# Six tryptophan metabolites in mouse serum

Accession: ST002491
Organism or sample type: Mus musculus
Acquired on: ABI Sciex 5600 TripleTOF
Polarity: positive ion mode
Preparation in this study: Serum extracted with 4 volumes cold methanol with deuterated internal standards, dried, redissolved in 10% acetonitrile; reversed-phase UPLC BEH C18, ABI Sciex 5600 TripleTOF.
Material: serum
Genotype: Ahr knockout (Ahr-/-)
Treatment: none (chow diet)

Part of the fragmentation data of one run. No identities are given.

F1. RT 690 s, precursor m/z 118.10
mz:55.937 int:7
mz:58.064 int:100
mz:59.073 int:33
mz:59.930 int:7
mz:71.927 int:12
mz:72.935 int:39
mz:89.941 int:6

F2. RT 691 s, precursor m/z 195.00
mz:65.034 int:9
mz:77.041 int:5
mz:81.069 int:20
mz:83.085 int:23
mz:91.052 int:24
mz:95.049 int:27
mz:95.079 int:16
mz:108.052 int:6
mz:121.063 int:30
mz:135.079 int:19
mz:135.111 int:6
mz:136.047 int:10
mz:139.056 int:26
mz:152.065 int:10
mz:163.077 int:91
mz:164.064 int:35
mz:165.070 int:100
mz:167.086 int:21
mz:177.126 int:29
mz:178.076 int:15
mz:179.079 int:11
mz:179.089 int:15
mz:180.088 int:15
mz:180.097 int:7

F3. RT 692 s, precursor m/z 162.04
mz:70.066 int:13
mz:73.028 int:100
mz:116.068 int:26
mz:116.078 int:6

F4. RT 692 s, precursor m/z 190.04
mz:190.073 int:100
mz:190.154 int:42

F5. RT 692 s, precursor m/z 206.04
mz:73.025 int:100
mz:146.101 int:80
mz:178.098 int:44
mz:190.072 int:69
mz:191.090 int:92

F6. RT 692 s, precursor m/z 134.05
mz:73.028 int:100

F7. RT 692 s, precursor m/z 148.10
mz:62.936 int:100

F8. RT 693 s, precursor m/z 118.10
mz:55.934 int:9
mz:58.064 int:100
mz:59.072 int:23
mz:71.929 int:6
mz:72.937 int:30
mz:89.939 int:4

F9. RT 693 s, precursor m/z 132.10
mz:55.937 int:9
mz:62.929 int:29
mz:72.934 int:100
mz:73.933 int:21
mz:86.097 int:30
mz:89.931 int:8
mz:90.941 int:23
mz:113.955 int:26
mz:116.053 int:39

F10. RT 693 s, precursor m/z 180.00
mz:120.952 int:100

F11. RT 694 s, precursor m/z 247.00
mz:91.059 int:17
mz:119.079 int:7
mz:131.083 int:7
mz:133.102 int:28
mz:147.120 int:33
mz:187.108 int:25
mz:229.144 int:100

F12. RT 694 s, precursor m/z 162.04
mz:70.061 int:13
mz:73.028 int:100
mz:116.069 int:29
mz:134.067 int:5
mz:146.095 int:10

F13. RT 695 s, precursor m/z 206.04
mz:73.031 int:100
mz:105.069 int:39
mz:107.082 int:60
mz:160.073 int:49
mz:188.111 int:26
mz:197.124 int:54

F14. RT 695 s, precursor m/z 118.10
mz:55.934 int:22
mz:58.064 int:100
mz:59.072 int:24
mz:71.929 int:23
mz:72.936 int:74
mz:89.940 int:18

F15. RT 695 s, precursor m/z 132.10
mz:55.935 int:15
mz:56.937 int:38
mz:62.927 int:60
mz:62.982 int:60
mz:71.932 int:61
mz:72.937 int:100
mz:73.937 int:35
mz:89.940 int:95
mz:90.942 int:10
mz:90.976 int:10
mz:116.055 int:32

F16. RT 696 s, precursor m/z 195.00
mz:57.067 int:36
mz:65.040 int:17
mz:67.056 int:35
mz:79.059 int:28
mz:81.068 int:14
mz:91.053 int:20
mz:93.031 int:5
mz:93.066 int:20
mz:95.047 int:73
mz:135.081 int:37
mz:139.039 int:28
mz:149.059 int:100
mz:152.066 int:13
mz:163.076 int:7
mz:165.068 int:20
mz:167.078 int:27
mz:177.068 int:28

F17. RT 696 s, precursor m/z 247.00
mz:133.102 int:100
mz:144.085 int:69
mz:155.079 int:18
mz:201.094 int:20
mz:201.158 int:20
mz:218.876 int:21

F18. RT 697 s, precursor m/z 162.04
mz:57.932 int:7
mz:70.066 int:15
mz:73.028 int:100
mz:101.938 int:4
mz:116.064 int:19
mz:116.073 int:24
mz:146.093 int:4

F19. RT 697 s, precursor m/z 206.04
mz:57.937 int:16
mz:115.054 int:22
mz:146.105 int:100

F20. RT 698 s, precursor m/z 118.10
mz:55.934 int:21
mz:56.942 int:7
mz:58.065 int:100
mz:59.072 int:31
mz:59.933 int:7
mz:61.929 int:7
mz:71.929 int:30
mz:72.938 int:67
mz:76.932 int:9
mz:89.939 int:21

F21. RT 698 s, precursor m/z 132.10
mz:55.935 int:14
mz:56.935 int:6
mz:62.930 int:77
mz:71.928 int:46
mz:72.935 int:100
mz:73.939 int:52
mz:89.935 int:12
mz:90.905 int:80
mz:90.942 int:32
mz:103.959 int:23

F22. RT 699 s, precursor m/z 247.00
mz:67.051 int:6
mz:125.092 int:17
mz:145.102 int:23
mz:159.121 int:20
mz:171.100 int:35
mz:196.133 int:16
mz:201.162 int:22
mz:203.116 int:61
mz:229.138 int:100

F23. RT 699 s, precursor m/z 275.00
mz:55.052 int:34
mz:81.069 int:20
mz:91.060 int:16
mz:95.083 int:25
mz:97.096 int:11
mz:117.956 int:12
mz:119.082 int:25
mz:121.101 int:12
mz:125.092 int:44
mz:135.118 int:20
mz:171.104 int:93
mz:173.058 int:7
mz:203.072 int:61
mz:229.080 int:17
mz:231.132 int:9
mz:231.147 int:47
mz:257.158 int:18
mz:257.170 int:95
mz:257.194 int:100

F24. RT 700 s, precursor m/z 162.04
mz:55.934 int:4
mz:73.028 int:100
mz:116.071 int:61
mz:153.090 int:5

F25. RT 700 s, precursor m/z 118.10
mz:55.935 int:17
mz:58.065 int:100
mz:59.074 int:27
mz:59.930 int:7
mz:61.928 int:6
mz:71.929 int:25
mz:72.937 int:64
mz:76.930 int:8
mz:89.941 int:15

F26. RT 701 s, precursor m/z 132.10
mz:51.025 int:12
mz:55.934 int:24
mz:56.936 int:20
mz:62.927 int:85
mz:71.927 int:70
mz:72.929 int:45
mz:72.936 int:100
mz:73.936 int:71
mz:89.939 int:36
mz:90.902 int:81
mz:90.938 int:28
mz:102.952 int:17
mz:113.957 int:29

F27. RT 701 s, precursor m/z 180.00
mz:78.041 int:100

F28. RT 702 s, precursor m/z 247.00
mz:97.100 int:26
mz:129.072 int:20
mz:133.098 int:51
mz:145.095 int:21
mz:145.104 int:65
mz:159.080 int:44
mz:171.104 int:92
mz:187.151 int:24
mz:203.104 int:50
mz:229.127 int:40
mz:229.146 int:100
mz:229.160 int:53
mz:229.195 int:27

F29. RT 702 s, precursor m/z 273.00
mz:67.051 int:5
mz:95.087 int:6
mz:105.072 int:13
mz:109.102 int:3
mz:111.078 int:3
mz:119.084 int:14
mz:123.080 int:11
mz:133.116 int:15
mz:135.071 int:7
mz:137.094 int:11
mz:151.148 int:4
mz:157.095 int:4
mz:175.150 int:17
mz:182.085 int:4
mz:193.160 int:35
mz:211.170 int:19
mz:228.192 int:100
mz:255.176 int:15

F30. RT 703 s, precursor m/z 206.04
mz:73.030 int:25
mz:79.050 int:18
mz:160.103 int:100

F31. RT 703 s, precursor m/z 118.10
mz:55.935 int:38
mz:58.066 int:100
mz:59.072 int:38
mz:59.930 int:9
mz:71.929 int:33
mz:72.937 int:77
mz:76.932 int:4
mz:89.941 int:29
mz:116.060 int:4

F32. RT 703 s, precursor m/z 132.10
mz:55.934 int:20
mz:58.065 int:10
mz:62.927 int:60
mz:62.984 int:11
mz:71.930 int:64
mz:72.927 int:49
mz:72.938 int:40
mz:73.938 int:100
mz:89.936 int:10
mz:89.944 int:19
mz:90.903 int:88
mz:90.936 int:77
mz:113.958 int:36

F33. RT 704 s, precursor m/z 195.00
mz:51.022 int:20
mz:55.056 int:21
mz:67.056 int:23
mz:77.048 int:19
mz:89.062 int:13
mz:91.054 int:81
mz:95.046 int:69
mz:95.055 int:82
mz:115.060 int:15
mz:121.029 int:62
mz:121.068 int:77
mz:121.102 int:31
mz:135.080 int:16
mz:161.089 int:36
mz:163.069 int:81
mz:163.075 int:36
mz:167.071 int:100

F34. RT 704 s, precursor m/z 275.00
mz:69.069 int:5
mz:107.084 int:6
mz:125.090 int:10
mz:131.081 int:7
mz:145.099 int:4
mz:158.968 int:8
mz:171.103 int:26
mz:197.134 int:4
mz:221.150 int:18
mz:231.127 int:5
mz:231.136 int:14
mz:231.146 int:7
mz:257.172 int:100

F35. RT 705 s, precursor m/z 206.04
mz:73.029 int:100
mz:165.033 int:60

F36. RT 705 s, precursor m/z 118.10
mz:55.933 int:20
mz:56.940 int:5
mz:58.064 int:89
mz:59.073 int:27
mz:59.930 int:3
mz:71.928 int:30
mz:72.936 int:100
mz:76.933 int:3
mz:89.938 int:32

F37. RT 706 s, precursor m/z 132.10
mz:51.024 int:24
mz:55.933 int:51
mz:61.929 int:27
mz:62.928 int:93
mz:62.980 int:14
mz:71.930 int:65
mz:72.925 int:7
mz:72.937 int:37
mz:73.031 int:7
mz:73.938 int:85
mz:89.941 int:61
mz:90.904 int:100
mz:90.933 int:8
mz:90.942 int:20
mz:103.950 int:26

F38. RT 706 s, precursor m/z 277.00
mz:93.074 int:45
mz:117.065 int:17
mz:172.993 int:61
mz:173.999 int:61
mz:219.108 int:69
mz:231.129 int:47
mz:259.045 int:100

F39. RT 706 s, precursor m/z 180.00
mz:138.964 int:100

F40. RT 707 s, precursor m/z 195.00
mz:51.024 int:16
mz:65.035 int:18
mz:83.084 int:15
mz:91.053 int:16
mz:95.045 int:22
mz:105.071 int:34
mz:108.053 int:17
mz:121.029 int:31
mz:121.068 int:6
mz:123.081 int:22
mz:136.049 int:13
mz:149.060 int:27
mz:152.060 int:21
mz:163.077 int:100
mz:165.074 int:11
mz:167.069 int:29
mz:177.091 int:30
mz:177.126 int:22
